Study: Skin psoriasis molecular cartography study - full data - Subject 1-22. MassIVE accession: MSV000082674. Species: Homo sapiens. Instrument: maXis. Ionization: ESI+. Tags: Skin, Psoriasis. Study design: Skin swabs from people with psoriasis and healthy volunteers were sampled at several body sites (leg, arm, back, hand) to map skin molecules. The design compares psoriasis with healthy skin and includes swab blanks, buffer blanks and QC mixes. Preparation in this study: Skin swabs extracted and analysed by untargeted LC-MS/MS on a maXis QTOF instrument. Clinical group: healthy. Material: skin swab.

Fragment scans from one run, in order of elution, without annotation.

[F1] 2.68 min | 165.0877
#m/z	I
164.015	15
165.087	100

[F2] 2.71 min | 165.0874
#m/z	I
149.056	39
165.089	100

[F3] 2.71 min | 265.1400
#m/z	I
111.045	21
123.081	15
124.036	14
157.089	15
173.057	15
175.074	18
187.088	13
187.109	13
193.079	20
199.113	14
202.092	12
207.109	18
207.151	18
217.119	18
229.114	13
237.080	12
247.122	12
265.141	100

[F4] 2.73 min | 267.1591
#m/z	I
107.048	5
124.840	2
161.053	2
169.990	4
170.078	4
172.051	3
187.090	3
209.111	2
227.054	4
231.129	2
233.189	5
245.071	3
249.109	3
249.155	7
251.091	4
265.137	4
267.155	100

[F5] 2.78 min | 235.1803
#m/z	I
86.096	12
202.890	2
206.979	5
229.999	14
235.178	100

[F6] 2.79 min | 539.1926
#m/z	I
155.068	8
175.036	9
181.047	13
193.091	9
194.086	9
207.062	9
267.160	8
281.135	7
283.155	15
297.142	8
330.965	8
341.074	9
356.072	7
361.156	7
448.167	7
480.483	10
536.896	7
539.193	100

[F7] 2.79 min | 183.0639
#m/z	I
95.053	11
97.971	5
97.990	4
98.993	6
115.032	7
123.044	38
123.080	6
140.042	6
148.816	4
155.068	27
166.998	3
183.063	100

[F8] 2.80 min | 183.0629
#m/z	I
85.029	12
95.048	26
97.966	8
113.962	11
123.044	34
155.066	38
156.076	8
159.965	14
169.051	12
183.065	100

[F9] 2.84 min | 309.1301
#m/z	I
131.050	5
139.072	10
145.061	9
175.122	9
211.075	8
221.076	5
225.084	8
234.082	20
260.019	7
275.268	6
293.148	9
293.219	3
307.114	6
307.150	13
309.130	100

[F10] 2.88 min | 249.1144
#m/z	I
119.083	65
145.074	81
157.063	69
159.066	71
171.030	41
173.062	44
177.045	100
187.072	55
189.089	24
193.083	81
203.061	74
204.072	32
207.064	98
221.077	44
232.105	51
243.108	49

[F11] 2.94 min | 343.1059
#m/z	I
86.100	7
97.030	7
127.039	9
154.062	7
166.096	8
181.048	100
183.147	7
199.056	27
200.077	8
211.110	9
239.133	7
269.114	8
269.191	7
325.107	8
325.189	7
341.157	7
341.193	11
343.104	8

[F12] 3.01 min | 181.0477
#m/z	I
93.070	12
153.053	13
159.970	8
162.095	7
163.109	17
167.074	16
171.062	12
181.049	100

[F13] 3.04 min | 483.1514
#m/z	I
151.038	10
181.048	100
182.053	40
209.064	4
250.074	5
263.108	6
283.080	7
299.138	5
308.164	4
321.131	5
325.094	8
343.100	11
353.112	5
355.171	6
407.204	5

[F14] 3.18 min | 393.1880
#m/z	I
149.025	7
181.128	8
182.048	6
194.081	6
201.086	7
229.056	9
236.990	9
251.129	7
278.103	7
327.110	12
327.129	10
331.035	6
333.308	7
339.105	8
358.100	7
371.718	7
373.137	8
393.184	100

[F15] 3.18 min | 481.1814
#m/z	I
137.059	100
140.071	22
151.039	86
211.079	22
225.089	21
234.061	24
235.074	26
265.088	31
266.095	31
267.110	30
285.107	30
297.109	75
313.093	38
315.122	32
421.169	45
433.156	56
479.107	27
479.242	30

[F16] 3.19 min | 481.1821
#m/z	I
137.059	100
151.038	10
161.051	11
222.060	13
259.100	10
265.071	10
265.093	9
265.145	10
269.080	10
285.115	22
297.107	29
313.094	12
343.104	10
421.164	21
422.166	24
433.165	16
451.176	16
452.197	11

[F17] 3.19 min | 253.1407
#m/z	I
125.097	14
149.058	19
160.988	7
165.126	13
167.069	14
169.002	19
170.987	10
201.129	17
207.101	8
229.928	17
236.126	19
253.137	100

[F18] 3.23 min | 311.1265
#m/z	I
167.067	20
195.069	14
209.088	17
219.082	30
223.069	15
233.102	13
237.089	81
238.094	29
241.086	26
249.099	11
251.118	18
251.138	16
252.107	13
265.125	15
275.102	17
293.118	17
309.159	22
311.131	100

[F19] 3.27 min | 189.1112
#m/z	I
97.104	7
125.099	38
148.114	6
171.099	22
175.034	7
189.110	100

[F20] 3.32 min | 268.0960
#m/z	I
99.042	44
109.056	85
141.090	47
165.049	49
167.105	83
170.978	34
171.113	31
181.020	61
183.092	43
189.050	61
190.171	50
205.130	54
209.108	75
233.161	36
249.148	100
249.202	42
251.159	46
252.164	37

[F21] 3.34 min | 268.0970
#m/z	I
158.991	31
160.083	75
168.981	87
177.059	54
205.157	72
228.228	94
233.153	100
249.138	68
252.157	74
255.994	53

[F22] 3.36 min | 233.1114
#m/z	I
85.105	14
86.098	34
161.097	10
166.941	11
172.108	14
217.113	12
233.115	100

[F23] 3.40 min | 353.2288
#m/z	I
86.097	9
91.055	7
173.079	9
175.036	6
195.103	5
199.083	5
199.135	8
201.046	6
201.159	7
239.105	5
251.120	6
307.156	7
311.091	5
317.189	7
335.211	14
351.178	11
351.210	29
353.230	100

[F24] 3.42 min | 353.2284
#m/z	I
189.113	12
204.048	10
209.029	11
209.116	9
247.109	12
262.099	7
265.078	9
266.152	14
285.112	5
307.228	9
333.213	6
334.129	6
334.232	7
335.215	15
351.141	21
351.182	9
351.216	42
353.228	100

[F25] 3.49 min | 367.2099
#m/z	I
97.064	3
131.050	3
208.098	3
233.114	3
249.136	5
251.125	12
252.125	4
273.182	4
307.153	5
309.172	10
313.142	5
327.093	4
333.134	3
333.163	4
349.205	6
365.194	15
365.229	5
367.212	100

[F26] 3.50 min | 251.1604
#m/z	I
99.043	7
191.062	10
223.131	3
224.095	6
251.163	100

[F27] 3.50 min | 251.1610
#m/z	I
123.079	6
142.083	6
176.042	3
176.085	9
203.107	5
205.124	8
225.035	4
234.100	4
251.160	100

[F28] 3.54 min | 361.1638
#m/z	I
107.081	31
143.106	31
157.061	31
165.059	30
167.074	39
180.071	45
181.084	38
189.088	69
239.121	30
255.016	36
255.103	31
283.084	28
285.114	28
317.137	48
325.151	28
325.197	39
327.215	36
361.168	100

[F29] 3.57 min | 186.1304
#m/z	I
93.038	8
139.019	8
143.991	4
145.101	26
163.113	57
164.117	10
170.060	12
181.125	39
181.948	7
186.131	100

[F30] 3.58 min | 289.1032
#m/z	I
85.064	15
101.063	9
107.071	10
115.075	10
191.017	13
193.024	8
216.057	15
220.094	6
229.085	10
229.181	8
247.101	10
255.137	10
255.164	14
272.131	10
272.206	10
283.082	12
287.080	11
289.107	100

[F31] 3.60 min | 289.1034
#m/z	I
109.104	15
116.071	9
118.091	14
125.060	11
133.062	7
139.038	9
143.106	14
163.110	11
169.090	15
179.093	9
236.203	12
249.145	10
255.163	16
256.065	9
265.079	16
271.191	10
287.087	29
289.106	100

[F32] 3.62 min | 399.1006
#m/z	I
89.065	12
133.083	11
151.081	19
159.120	11
161.020	9
165.092	9
167.071	9
176.048	10
204.036	12
209.076	9
214.140	9
217.122	9
221.098	9
249.136	9
253.088	10
329.172	8
335.180	8
399.104	100

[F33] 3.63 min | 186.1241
#m/z	I
113.058	16
145.107	14
163.114	100
164.118	10
165.110	12
167.145	14
170.115	16
181.130	39

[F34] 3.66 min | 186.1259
#m/z	I
86.035	7
107.055	5
128.949	5
139.112	4
145.078	4
145.105	13
146.105	10
151.074	4
163.114	100
164.114	6
167.106	5
181.124	14
186.127	45

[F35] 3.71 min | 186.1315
#m/z	I
85.034	6
95.031	4
99.060	5
127.093	24
145.103	7
163.114	100
167.105	5
170.126	8
181.126	28
181.952	11
186.132	55

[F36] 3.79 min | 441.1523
#m/z	I
83.048	11
153.052	11
155.069	14
166.086	11
229.118	7
231.088	8
255.017	8
271.105	11
293.115	7
299.149	7
315.102	9
335.161	11
338.085	9
397.161	8
421.234	7
430.085	8
439.216	11
441.146	100

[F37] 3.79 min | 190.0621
#m/z	I
168.905	2
171.064	6
173.132	10
175.036	18
175.086	2
190.061	100

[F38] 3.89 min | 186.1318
#m/z	I
95.019	8
117.073	6
127.096	8
145.103	36
146.086	4
161.100	5
163.114	100
164.111	11
181.126	11
182.122	7
186.130	84

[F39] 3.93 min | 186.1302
#m/z	I
75.024	12
97.098	8
99.059	6
127.093	6
145.096	12
163.116	100
164.112	13
181.122	31
181.950	8
182.123	20
186.131	96

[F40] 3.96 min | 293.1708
#m/z	I
107.047	6
197.118	5
209.116	11
222.133	4
227.073	3
231.086	3
236.123	3
247.207	2
250.062	4
251.005	5
251.087	5
259.192	5
269.071	3
275.132	4
277.207	3
290.797	1
291.160	4
293.172	100

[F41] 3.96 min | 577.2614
#m/z	I
89.058	6
179.005	4
202.973	6
212.130	6
236.092	8
251.094	5
263.123	6
281.103	5
293.165	7
296.994	6
301.099	5
329.098	8
335.168	6
363.283	7
465.285	7
477.199	7
531.977	5
577.260	100

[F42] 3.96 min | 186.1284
#m/z	I
98.050	9
99.084	7
145.103	14
163.112	100
164.112	15
181.122	38
182.127	9
186.130	65

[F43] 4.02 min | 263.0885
#m/z	I
154.985	18
156.103	14
162.030	8
172.993	9
175.078	52
177.057	21
178.061	15
181.007	14
190.998	12
193.083	20
202.244	11
205.162	14
228.170	23
237.084	11
241.105	16
245.076	100
245.140	12
263.091	67

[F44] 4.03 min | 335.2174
#m/z	I
167.069	21
183.075	6
189.001	6
217.153	6
241.073	5
251.155	9
265.071	7
277.177	4
283.085	6
305.124	7
309.134	6
315.157	10
317.178	5
319.111	5
319.184	8
331.208	5
333.169	11
335.215	100

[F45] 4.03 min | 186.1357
#m/z	I
111.042	5
127.090	24
145.111	6
163.113	100
164.115	10
167.104	5
181.124	26

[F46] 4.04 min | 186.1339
#m/z	I
89.038	9
93.036	7
107.048	7
109.062	9
109.097	10
124.125	6
135.084	5
144.095	5
145.106	7
162.901	5
163.115	100
164.114	21
180.011	11
181.125	66
182.132	7

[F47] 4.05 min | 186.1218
#m/z	I
99.064	5
145.103	5
163.113	100
164.113	9
181.121	21
182.130	7

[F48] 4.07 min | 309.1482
#m/z	I
97.063	11
107.049	7
162.069	13
165.070	9
178.077	8
185.087	9
207.078	9
208.089	11
209.144	9
215.022	9
227.066	10
235.072	26
253.076	8
267.097	18
275.103	7
275.164	8
291.199	11
309.144	100

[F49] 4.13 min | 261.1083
#m/z	I
155.067	11
175.109	9
175.141	8
224.224	10
243.159	6
244.109	9
245.077	8
258.738	5
261.106	100

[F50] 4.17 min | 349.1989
#m/z	I
133.082	4
140.037	2
216.061	4
235.166	4
251.123	6
259.173	4
264.109	5
287.182	4
291.148	5
312.213	6
332.155	3
333.199	4
343.057	4
346.829	2
349.196	100

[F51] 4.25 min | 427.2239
#m/z	I
95.085	10
139.107	6
192.075	6
211.138	6
212.090	9
217.138	6
228.147	6
251.175	5
266.181	5
267.112	8
313.213	5
374.296	9
377.270	6
378.273	6
386.156	6
395.277	6
407.240	7
427.230	100

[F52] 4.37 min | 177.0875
#m/z	I
136.102	25
149.066	12
150.011	11
177.085	100

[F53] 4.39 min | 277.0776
#m/z	I
133.102	14
165.066	42
179.065	8
189.035	11
191.107	12
201.020	14
206.013	2
213.923	10
225.155	7
233.041	14
233.145	14
242.102	3
249.126	8
255.963	12
261.150	12
275.213	13
277.081	100

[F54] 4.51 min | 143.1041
#m/z	I
83.086	13
131.978	14
143.105	100

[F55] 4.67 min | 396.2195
#m/z	I
94.073	13
95.053	12
125.057	9
171.133	9
193.117	8
197.080	11
206.027	12
207.135	8
251.191	7
255.089	9
277.229	11
279.157	7
289.196	10
303.163	10
319.181	8
327.111	12
342.274	9
396.224	100

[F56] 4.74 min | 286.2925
#m/z	I
183.173	9
240.229	100
241.234	24
268.190	4
286.294	13

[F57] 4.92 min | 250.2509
#m/z	I
107.090	23
178.094	27
250.252	100

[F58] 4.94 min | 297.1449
#m/z	I
99.080	12
145.046	8
178.072	7
201.175	9
209.115	6
212.079	9
219.081	7
237.090	12
238.096	11
252.268	7
260.234	8
279.134	26
279.194	9
279.229	10
280.136	10
280.261	48
281.165	8
297.148	100

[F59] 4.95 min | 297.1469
#m/z	I
95.084	32
99.084	41
100.092	25
144.107	15
173.144	19
201.031	11
207.209	17
211.076	33
233.097	15
237.092	100
246.105	12
248.237	15
250.243	19
250.265	20
278.244	13
279.130	64
279.195	26
280.264	70

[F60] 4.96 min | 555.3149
#m/z	I
145.027	15
163.147	14
171.120	11
183.124	12
189.111	11
216.070	13
273.181	13
309.154	11
351.250	11
367.205	20
399.203	13
401.221	12
409.224	13
461.283	12
509.274	13
539.349	12
553.345	13
555.312	100

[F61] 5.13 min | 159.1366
#m/z	I
89.063	21
90.069	19
107.074	40
113.961	13
159.138	100

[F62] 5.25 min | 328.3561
#m/z	I
135.113	13
137.102	7
141.089	9
203.111	16
211.147	4
213.152	6
248.036	12
255.027	12
277.207	5
291.226	7
294.276	8
303.287	4
310.223	6
311.192	3
325.392	6
328.358	100

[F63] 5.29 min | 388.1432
#m/z	I
105.071	14
112.088	14
119.049	59
183.174	20
189.109	16
217.093	16
239.129	26
257.144	32
258.143	18
262.180	18
267.118	37
275.153	95
299.119	18
353.192	14
365.133	100
367.160	16
369.133	15
383.139	71

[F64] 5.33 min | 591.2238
#m/z	I
137.062	62
138.062	21
175.079	38
176.077	13
189.090	19
205.050	39
213.104	12
247.059	100
248.063	16
259.179	14
266.069	16
269.180	14
279.117	21
279.175	12
325.144	13
385.217	14
387.186	14
397.219	38

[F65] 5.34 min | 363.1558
#m/z	I
83.050	14
139.078	10
162.053	7
191.102	5
235.082	18
267.160	13
275.151	11
288.235	17
305.161	11
347.133	12
363.154	100

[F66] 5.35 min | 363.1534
#m/z	I
110.064	16
122.034	14
171.097	10
191.148	18
205.148	5
243.143	11
249.144	11
273.252	15
275.148	9
328.247	19
332.154	9
345.175	7
347.157	6
363.157	100

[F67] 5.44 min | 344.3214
#m/z	I
95.082	6
224.247	5
225.216	7
278.283	24
279.286	6
288.268	5
291.281	5
306.278	10
308.294	100
309.299	16
326.304	46
327.308	13

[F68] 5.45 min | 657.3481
#m/z	I
109.102	28
171.101	30
225.112	31
227.124	74
299.215	21
337.106	21
397.218	30
398.230	22
410.226	23
415.225	42
451.233	100
469.251	59
621.323	24
622.329	35
639.352	56
641.355	30
654.376	21
657.352	21

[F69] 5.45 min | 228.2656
#m/z	I
99.046	15
105.030	4
151.035	11
168.143	12
186.064	10
204.963	13
205.968	9
209.148	9
228.266	100

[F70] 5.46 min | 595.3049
#m/z	I
141.092	5
189.109	6
191.104	6
211.099	5
223.175	5
235.165	4
253.111	4
253.173	9
311.130	9
331.189	5
334.110	4
407.203	18
537.341	4
547.222	5
580.357	6
592.381	6
593.326	7
595.307	100

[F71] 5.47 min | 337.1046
#m/z	I
196.138	18
246.060	19
267.089	13
308.176	24
319.225	13
329.180	11
335.222	17
337.108	100

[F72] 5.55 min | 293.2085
#m/z	I
107.083	11
147.076	13
175.029	9
227.141	7
247.116	10
277.220	10
293.210	100

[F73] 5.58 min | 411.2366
#m/z	I
175.084	9
225.108	10
231.211	10
237.140	10
261.177	10
267.127	8
269.091	8
291.069	9
307.227	8
308.902	9
312.181	12
343.256	8
393.247	7
409.148	9
409.217	10
409.263	8
409.352	11
411.232	100

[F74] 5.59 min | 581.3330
#m/z	I
195.086	6
227.059	5
249.153	5
261.095	4
265.043	5
277.179	5
279.174	4
287.200	4
367.141	5
369.232	4
394.226	6
410.221	5
421.220	8
527.327	9
578.362	8
579.311	8
579.361	7
581.332	100
